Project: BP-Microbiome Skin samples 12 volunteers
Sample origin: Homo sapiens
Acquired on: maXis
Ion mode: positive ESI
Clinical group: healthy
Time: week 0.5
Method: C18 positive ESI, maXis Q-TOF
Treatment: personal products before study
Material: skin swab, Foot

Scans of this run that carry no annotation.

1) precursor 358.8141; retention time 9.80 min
main peaks [> 20 %]	341.2918, 320.8679, 314.2505, 190.9040, 185.8861, 184.8902, 181.9152, 164.0807

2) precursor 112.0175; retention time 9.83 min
main peaks [> 20 %]	104.9522

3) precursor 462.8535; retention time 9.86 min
main peaks [> 20 %]	327.1587, 326.8813, 294.9383, 226.9507, 158.9648, 120.9879, 90.9752
other peaks [≤ 20 %]	447.4138, 393.0385, 328.8870, 324.8902, 267.1132, 264.2746, 184.8847

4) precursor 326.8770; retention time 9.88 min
main peaks [> 20 %]	299.1520, 285.1704, 261.9138, 258.8567, 208.9104, 160.9507, 158.9648, 90.9765
other peaks [≤ 20 %]	303.9158, 302.9254, 253.9071, 223.8749, 216.9219, 107.9651

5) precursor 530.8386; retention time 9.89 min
main peaks [> 20 %]	509.3486, 494.4207, 395.0228, 344.7701, 306.8861, 302.8804, 267.0997, 263.7961, 244.9563, 231.1189, 226.9536, 158.9623, 147.0092, 131.0801

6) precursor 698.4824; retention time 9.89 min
main peaks [> 20 %]	698.4864, 696.5030, 565.3802, 545.3765, 427.9256, 350.8211, 317.9754, 301.2117, 259.8973, 243.1749, 233.0238, 214.1668, 173.1519, 158.9619

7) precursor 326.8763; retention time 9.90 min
main peaks [> 20 %]	279.9244, 263.8996, 258.8954, 208.9163, 202.8663, 190.9093, 184.8873, 176.9779, 158.9921, 158.9633, 146.9129, 90.9768
other peaks [≤ 20 %]	205.1207, 190.0204

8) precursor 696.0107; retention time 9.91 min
main peaks [> 20 %]	694.0496, 609.8173, 558.8640, 514.3594, 420.9309, 362.9187, 307.2521, 288.1190, 282.9025, 252.8788, 226.9525, 214.1640, 184.8927, 173.1556

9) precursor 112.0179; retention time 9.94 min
main peaks [> 20 %]	112.1212, 112.0896, 112.0539, 111.0909

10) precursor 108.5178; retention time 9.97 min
main peaks [> 20 %]	106.0160, 98.0137, 97.0277, 88.0242, 87.0026
other peaks [≤ 20 %]	101.0112, 96.0085, 95.0315, 95.0179, 92.0876, 90.9503, 89.9615, 88.0049, 79.0161

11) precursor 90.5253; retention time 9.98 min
main peaks [> 20 %]	88.0234
other peaks [≤ 20 %]	86.0251, 79.0169

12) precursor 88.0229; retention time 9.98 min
main peaks [> 20 %]	88.0210, 79.0196

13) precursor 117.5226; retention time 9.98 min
main peaks [> 20 %]	115.9680, 115.0429, 114.9559, 107.0171, 103.9525, 100.0296, 99.9459, 98.9608, 95.9874, 94.9381, 88.0056, 85.9403

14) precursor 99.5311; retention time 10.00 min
main peaks [> 20 %]	98.0058, 97.0288, 97.0074, 96.0101, 90.0066, 88.0577, 88.0221, 88.0027, 81.9713, 79.0167

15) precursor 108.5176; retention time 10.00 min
main peaks [> 20 %]	107.0163, 104.0152, 100.0057, 98.0134, 96.0089, 95.9600, 90.9468, 87.0029, 86.0057, 77.0003
other peaks [≤ 20 %]	105.0151, 100.0593, 89.9520, 77.9979

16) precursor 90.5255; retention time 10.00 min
main peaks [> 20 %]	88.0227, 79.0172
other peaks [≤ 20 %]	88.0018, 87.0031, 84.9002
